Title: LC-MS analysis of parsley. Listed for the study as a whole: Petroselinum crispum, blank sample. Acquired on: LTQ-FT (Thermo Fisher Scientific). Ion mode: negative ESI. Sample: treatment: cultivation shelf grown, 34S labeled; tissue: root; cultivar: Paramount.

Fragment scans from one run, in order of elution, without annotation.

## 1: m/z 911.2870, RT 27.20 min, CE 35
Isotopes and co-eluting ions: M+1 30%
369.1985=39;411.2687=100;428.3975=14;453.2416=18;455.0743=18
555.5151=10;559.0701=11;560.0986=19;671.0681=4;686.4457=14
798.6246=26;866.7199=6;876.2164=5

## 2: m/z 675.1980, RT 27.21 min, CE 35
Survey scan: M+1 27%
218.8580=19;323.2320=14;371.3933=20;409.1387=17;411.2741=100
413.2492=22;457.0989=12;528.0175=13;528.9986=13;541.0859=21
557.2534=26;589.1171=22;615.0795=35;628.8304=44;630.9715=15
651.2985=15;656.1710=21;656.9221=29

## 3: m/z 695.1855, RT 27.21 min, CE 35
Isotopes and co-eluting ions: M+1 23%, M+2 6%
253.1517=10;286.3080=10;311.1694=23;390.1978=11;395.3304=17
463.9967=13;485.2540=22;486.3120=18;510.3377=13;527.5332=11
538.9197=15;576.3892=13;608.3366=18;609.2828=27;650.4905=100
651.3823=29;659.2582=15;677.0471=46

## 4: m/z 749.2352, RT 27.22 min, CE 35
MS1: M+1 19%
350.0363=67;369.0842=23;411.2654=13;454.9267=96;497.4208=21
543.1660=11;545.1387=12;553.0334=12;563.1840=29;599.1620=9
604.8964=38;619.8696=33;648.1387=20;649.1552=100;662.9804=39
702.7997=13;705.2852=43;731.2820=70

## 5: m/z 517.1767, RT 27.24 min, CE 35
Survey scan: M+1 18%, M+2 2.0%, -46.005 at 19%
471.2748=100

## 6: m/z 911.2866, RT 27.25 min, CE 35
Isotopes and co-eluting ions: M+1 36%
273.1962=21;351.2070=23;369.3003=26;411.2023=100;449.3930=35
454.9891=25;477.3037=10;577.3669=10;748.5591=15;752.4634=10
829.3016=14;875.6832=11

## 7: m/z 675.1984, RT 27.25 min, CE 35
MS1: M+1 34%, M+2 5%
341.2879=12;351.0053=14;369.0308=24;377.1183=14;393.4288=12
411.1193=100;423.1417=20;437.3076=21;453.2222=36;489.8116=50
495.2117=13;510.0029=17;589.2177=33;628.9717=53;631.2484=35
653.3436=27;657.1401=81;658.5630=28

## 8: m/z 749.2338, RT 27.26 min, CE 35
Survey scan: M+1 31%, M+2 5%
369.2242=35;411.0712=87;454.4843=44;509.4360=22;529.0950=23
533.4296=19;543.2253=100;575.1564=33;585.1151=28;588.3396=23
604.7385=45;649.5071=36;663.2504=40;702.7925=25;705.2300=83
717.9925=24;726.2812=17;731.3261=55

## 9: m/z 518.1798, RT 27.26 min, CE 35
268.8075=3;272.2205=3;313.1434=5;319.2762=3;332.7820=4
411.1948=4;414.2480=3;422.4574=3;428.1763=8;450.2110=6
472.2265=100;473.5150=8;474.2457=10;482.1968=6;500.2802=52

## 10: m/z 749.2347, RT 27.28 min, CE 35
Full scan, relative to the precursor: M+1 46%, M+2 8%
293.0135=15;367.1381=18;411.2982=16;431.8916=7;454.8028=28
472.5096=26;509.1146=32;520.0688=12;529.2467=33;575.2259=12
587.2311=32;605.0662=54;649.5009=65;669.5408=8;689.3702=7
705.3698=100;719.4623=54;731.5760=59

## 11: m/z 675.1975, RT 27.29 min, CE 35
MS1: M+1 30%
291.0581=34;351.0165=43;381.3570=33;409.1647=28;411.2565=55
454.9265=71;464.7449=56;475.0692=42;567.1358=20;569.5053=20
585.0699=50;600.4085=74;629.1229=47;631.3904=54;633.3290=21
643.4456=51;656.9468=100;657.6611=40

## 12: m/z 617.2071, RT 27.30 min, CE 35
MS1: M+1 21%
184.9598=9;253.1885=9;321.2317=16;323.1451=8;328.0814=5
409.1653=100;411.8260=7;431.2500=43;436.1100=6;437.2657=9
471.2140=29;483.1140=9;493.4786=7;571.1702=26;572.7111=9
573.3720=16;598.4398=13;599.0511=6

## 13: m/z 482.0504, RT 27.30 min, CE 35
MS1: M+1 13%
143.9420=6;306.0408=5;322.1635=6;350.1646=21;366.0932=15
368.2061=9;376.4088=6;384.2591=13;394.1460=60;412.1684=45
420.2159=10;428.1156=13;436.0881=6;437.1290=5;438.3146=25
446.0593=21;463.1872=6;464.2053=100

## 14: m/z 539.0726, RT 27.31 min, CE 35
272.1675=6;331.1060=8;331.9442=3;389.2082=7;407.3163=22
423.3512=7;433.1321=5;441.1991=10;446.2079=5;451.1727=27
452.1863=4;459.0943=4;469.2805=19;477.0852=20;485.1133=23
493.1483=15;503.2261=18;521.1230=100

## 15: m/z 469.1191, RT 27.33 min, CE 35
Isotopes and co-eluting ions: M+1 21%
351.1896=3;423.1653=2;425.1966=100

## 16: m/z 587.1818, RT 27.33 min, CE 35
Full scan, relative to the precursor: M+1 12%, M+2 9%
215.0172=19;243.0253=100;261.9531=25;369.1322=35;377.2142=35
411.3889=29;425.1920=17;471.0531=43;489.4103=20;495.3779=38
499.2888=26;501.4277=43;507.4850=42;524.3238=17;541.0753=22
543.3263=32;557.2629=24;568.3285=31

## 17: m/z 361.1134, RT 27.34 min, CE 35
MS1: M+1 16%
113.0079=3;119.0774=4;135.0528=3;143.0558=3;148.9757=2
161.0538=2;170.9464=2;179.1471=100;193.1802=2;224.9881=51
260.7503=2;275.2438=3;299.0321=2;317.1827=12;343.0090=12

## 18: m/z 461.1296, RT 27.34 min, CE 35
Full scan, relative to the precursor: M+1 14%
161.0078=2;285.0846=11;311.1829=2;343.2187=3;415.3002=3
417.1995=100;443.2711=17

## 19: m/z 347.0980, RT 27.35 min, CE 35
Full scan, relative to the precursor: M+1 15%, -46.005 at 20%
301.2025=100

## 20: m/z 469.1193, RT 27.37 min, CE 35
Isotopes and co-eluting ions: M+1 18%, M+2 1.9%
425.2646=100

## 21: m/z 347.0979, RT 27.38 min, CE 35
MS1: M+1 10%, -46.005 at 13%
301.1169=100

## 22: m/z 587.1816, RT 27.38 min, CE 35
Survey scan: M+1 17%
237.1753=4;243.0326=100;303.1740=4;369.1109=13;407.3492=12
425.2300=7;443.1605=5;458.3350=21;476.5155=6;507.5497=8
525.3223=25;527.0262=3;540.5953=7;545.5368=8;551.4477=7
556.9528=18;568.5150=10;569.3599=8

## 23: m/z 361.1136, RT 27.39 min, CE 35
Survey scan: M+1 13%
142.9660=5;161.0111=4;167.0190=8;178.9989=100;224.9638=57
227.0219=4;232.0556=8;275.0104=10;276.8022=4;294.0618=3
298.0336=4;301.2080=4;314.7265=42;317.0945=6;325.2816=3
342.7596=9;343.3637=5;346.1015=8

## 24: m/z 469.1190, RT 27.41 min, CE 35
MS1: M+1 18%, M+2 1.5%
425.1838=100

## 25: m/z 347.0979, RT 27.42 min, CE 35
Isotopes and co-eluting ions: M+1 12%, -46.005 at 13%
301.1128=100

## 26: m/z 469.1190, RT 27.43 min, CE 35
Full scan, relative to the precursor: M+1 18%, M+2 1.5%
335.1035=3;341.2433=2;410.2607=5;425.1958=25;426.2409=100
452.1541=3

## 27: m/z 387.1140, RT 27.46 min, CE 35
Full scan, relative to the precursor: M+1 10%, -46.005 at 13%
341.1856=100

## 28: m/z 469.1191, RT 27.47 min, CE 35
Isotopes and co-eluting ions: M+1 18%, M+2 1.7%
410.1826=4;425.1794=20;426.2130=100;440.2406=3

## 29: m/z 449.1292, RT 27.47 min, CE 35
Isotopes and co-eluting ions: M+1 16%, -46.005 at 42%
331.0241=6;363.1167=4;403.1826=100;405.0060=3;412.9283=4
432.2771=2

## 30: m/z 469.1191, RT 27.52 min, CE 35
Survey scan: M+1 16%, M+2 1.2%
335.2855=5;341.0889=3;410.2709=5;425.1635=50;426.3119=100
440.3051=4

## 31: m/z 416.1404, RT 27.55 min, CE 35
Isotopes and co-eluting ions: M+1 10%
183.1616=10;189.0341=11;192.1220=7;200.9715=13;232.2510=9
236.1559=8;238.9963=14;244.0485=8;276.2333=9;277.1016=53
281.2000=7;298.9444=9;330.1917=18;371.3652=18;372.3261=31
397.3102=11;398.1485=100;398.7517=10

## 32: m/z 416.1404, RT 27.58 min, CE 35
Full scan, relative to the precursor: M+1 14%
202.9470=11;217.0597=8;231.0607=7;232.9474=12;252.9741=7
277.1896=100;299.2134=22;310.9999=26;326.1993=9;341.7700=24
353.3116=14;371.3308=26;372.8067=14;380.2832=40;384.8492=6
386.1475=21;397.2890=14;398.1152=34

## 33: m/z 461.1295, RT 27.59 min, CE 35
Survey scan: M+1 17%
161.0395=3;285.0628=15;417.2319=100;443.2436=20

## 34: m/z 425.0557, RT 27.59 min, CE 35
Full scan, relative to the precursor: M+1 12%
163.0570=2;175.0261=2;181.0490=7;200.9884=96;207.1514=3
216.9485=32;244.9615=19;262.9789=100;321.1653=15;343.2453=16
365.1573=5;381.2133=3;407.3359=6

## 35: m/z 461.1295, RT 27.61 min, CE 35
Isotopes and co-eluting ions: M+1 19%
161.0150=3;285.1476=13;417.1746=100;443.2497=19

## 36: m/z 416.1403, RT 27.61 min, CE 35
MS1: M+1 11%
201.8627=23;203.1955=54;217.1759=28;231.2418=25;235.9014=58
277.2920=30;294.9910=41;328.0553=26;330.0025=21;350.1939=21
354.3666=22;371.4596=43;372.1964=16;373.0128=100;380.3053=23
397.1997=49;398.1114=81;407.3575=90

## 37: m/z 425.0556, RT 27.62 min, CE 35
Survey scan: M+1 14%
163.2129=4;181.1039=4;200.9770=100;207.0403=3;217.0407=36
244.9613=13;263.0386=93;321.2069=11;339.1956=3;343.1771=16
365.3057=2;381.3769=3;406.4135=3;407.2561=5

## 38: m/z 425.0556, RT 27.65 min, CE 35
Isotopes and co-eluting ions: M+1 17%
163.0693=3;181.1009=6;200.9726=83;207.1497=4;217.0698=35
244.9100=16;261.1557=2;263.1070=100;321.2663=10;343.2267=11
365.1754=3;407.2203=6

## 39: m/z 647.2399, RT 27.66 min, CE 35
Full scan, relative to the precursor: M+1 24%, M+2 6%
207.1287=4;248.7932=12;291.9461=8;304.9443=11;353.3305=100
360.9785=4;379.3585=6;428.3093=6;435.0765=3;556.8326=4
559.0886=7;565.2004=5;585.3951=5;627.0698=3;629.0975=7

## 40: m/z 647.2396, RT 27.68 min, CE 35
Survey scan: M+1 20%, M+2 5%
221.0034=6;249.0990=22;353.3502=100;379.2073=6;403.3244=5
409.0404=3;439.3022=15;461.3952=6;485.0131=8;514.4283=3
558.8491=4;567.2698=3;593.1567=4;602.4795=9;603.3166=7
628.5280=3;629.3109=13;638.2156=13

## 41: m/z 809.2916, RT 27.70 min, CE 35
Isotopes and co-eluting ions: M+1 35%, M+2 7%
281.0615=65;371.0380=74;447.4682=14;455.0884=18;513.8625=44
515.1099=28;545.1566=57;555.2455=80;589.0801=36;602.8719=67
632.2579=51;662.4143=25;677.4092=14;719.2764=19;725.3574=50
736.3334=75;765.5378=40;791.2365=100

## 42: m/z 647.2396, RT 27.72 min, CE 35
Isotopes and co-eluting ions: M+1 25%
221.1664=4;249.2189=14;353.3124=100;367.0921=4;469.8568=4
485.2756=2;507.0978=5;514.2604=3;515.1154=2;516.9619=4
529.2630=3;561.4006=3;601.1351=2;602.5629=11;603.3749=5
609.1743=5;629.0291=9;631.8983=15

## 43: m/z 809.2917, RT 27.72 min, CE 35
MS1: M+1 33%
369.3527=24;430.8187=11;437.3526=9;515.2939=31;522.2226=9
587.2586=10;689.3563=16;765.2081=4;790.7136=100;791.6176=21

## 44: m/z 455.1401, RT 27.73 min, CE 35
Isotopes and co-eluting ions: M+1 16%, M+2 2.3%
220.0051=2;321.1088=2;339.2700=51;340.7432=3;341.3740=8
368.9926=9;378.9614=7;383.2881=3;409.1386=19;411.1844=100
427.2265=3;437.2012=4

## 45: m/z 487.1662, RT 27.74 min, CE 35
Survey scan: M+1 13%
265.8403=36;308.3337=22;355.0088=34;378.3304=42;389.1120=18
391.0748=34;394.9698=66;398.9105=20;424.3221=100;425.0906=27
441.1979=92;442.3083=97;443.2530=72;456.7036=27;467.2906=77
468.3557=57;469.1760=80;478.7109=25

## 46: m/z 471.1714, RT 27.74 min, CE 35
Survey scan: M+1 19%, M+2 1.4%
353.2152=84;354.2454=100;428.1868=2

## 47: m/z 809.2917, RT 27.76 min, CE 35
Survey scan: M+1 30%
411.3138=37;454.4369=62;455.2128=49;467.1895=17;475.3916=80
515.2955=72;529.0485=19;584.3419=59;655.3068=48;692.2845=34
717.4614=22;722.5363=100;748.5524=56;749.3799=68;754.3364=19
765.5170=20;791.6342=37

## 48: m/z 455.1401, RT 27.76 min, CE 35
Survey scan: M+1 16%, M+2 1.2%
323.1382=6;337.3711=4;339.1536=36;341.1652=2;379.0896=2
409.2124=14;411.1854=100;437.3212=9

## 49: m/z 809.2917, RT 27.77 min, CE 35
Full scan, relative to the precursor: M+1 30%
304.9493=11;437.2657=36;456.0058=45;528.0374=24;545.4458=7
551.5535=8;595.1085=12;609.3958=16;616.5157=50;630.3565=10
712.6267=40;724.0860=100;743.6129=35;758.5654=15;766.2441=14
779.5293=15;780.4628=35;792.2468=46

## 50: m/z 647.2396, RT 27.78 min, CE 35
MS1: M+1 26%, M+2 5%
209.9982=15;232.2811=19;353.1119=13;483.0255=7;519.4584=57
530.9345=21;542.3463=10;544.3720=31;562.2945=40;586.4092=11
604.2770=43;612.6709=23;617.8812=51;626.8660=27;629.9943=100

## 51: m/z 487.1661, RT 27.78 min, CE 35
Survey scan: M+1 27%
175.1993=19;264.8345=48;290.1393=33;310.2147=13;311.2294=24
352.1810=16;357.0941=14;362.9628=13;378.1685=50;395.3133=20
399.2693=23;401.0645=23;403.4938=23;440.9882=100;442.3931=45
443.2774=79;468.4392=98;469.3316=69

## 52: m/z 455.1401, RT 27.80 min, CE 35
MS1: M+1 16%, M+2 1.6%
339.2402=19;368.9642=2;395.0965=2;409.0332=9;411.1211=100
437.3479=4

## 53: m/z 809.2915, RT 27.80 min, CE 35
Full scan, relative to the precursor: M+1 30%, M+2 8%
354.0878=23;411.2601=25;412.4393=43;422.1357=7;506.2144=11
513.9836=42;515.0416=16;528.4643=22;566.0257=20;599.2442=15
617.6152=33;680.2700=5;695.9648=15;708.2437=37;724.0159=100
764.5016=27;766.0539=24

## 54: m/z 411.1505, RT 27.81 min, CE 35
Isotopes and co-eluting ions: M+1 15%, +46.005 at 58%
207.1806=2;351.2168=28;369.1757=100

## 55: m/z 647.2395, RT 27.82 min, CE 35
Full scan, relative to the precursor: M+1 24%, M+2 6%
292.9845=26;294.2661=29;317.0673=30;353.1988=48;354.2985=26
373.0116=30;428.1590=37;440.0514=24;524.9631=15;550.9503=13
561.5342=20;562.2684=30;576.2579=44;586.1868=15;588.1026=14
599.6841=16;629.5435=40;630.2269=100

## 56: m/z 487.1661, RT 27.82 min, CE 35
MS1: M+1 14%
190.8640=30;219.1013=14;252.9366=14;254.2752=12;271.2826=40
304.3369=15;306.2332=12;307.0402=26;351.0372=11;377.1551=85
384.3695=38;397.4482=21;399.0786=23;401.3595=100;411.3040=15
441.3013=28;468.0190=92;469.4005=22

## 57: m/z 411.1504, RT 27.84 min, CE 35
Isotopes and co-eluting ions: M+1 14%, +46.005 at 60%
207.0771=2;351.2198=34;369.1983=100

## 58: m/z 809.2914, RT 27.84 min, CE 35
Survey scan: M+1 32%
304.9630=25;308.0475=29;583.2831=70;588.5588=40;619.9161=73
633.5270=13;660.3721=66;664.0860=31;691.8943=22;700.4124=16
714.9556=59;726.0855=13;748.3297=100;766.2947=20;779.2366=29
779.9987=8

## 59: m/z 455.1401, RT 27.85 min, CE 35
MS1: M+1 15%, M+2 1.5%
229.2100=4;251.1288=3;293.9777=4;315.2294=3;316.2307=4
333.1202=7;337.8552=3;339.2541=11;340.2599=10;352.2963=3
370.0890=2;371.1172=4;393.0827=5;396.4460=3;409.8336=5
412.1487=100;432.7291=2;438.3060=17

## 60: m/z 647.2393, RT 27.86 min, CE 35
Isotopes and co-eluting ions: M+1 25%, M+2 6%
249.9189=46;306.3824=37;337.1120=24;353.0909=89;353.9695=95
371.1284=100;376.1943=41;400.2757=26;404.7228=33;540.0792=53
579.8824=37;589.4510=35;602.1653=59;604.3087=56;629.9326=85
630.6142=24;631.9866=50;639.7579=63
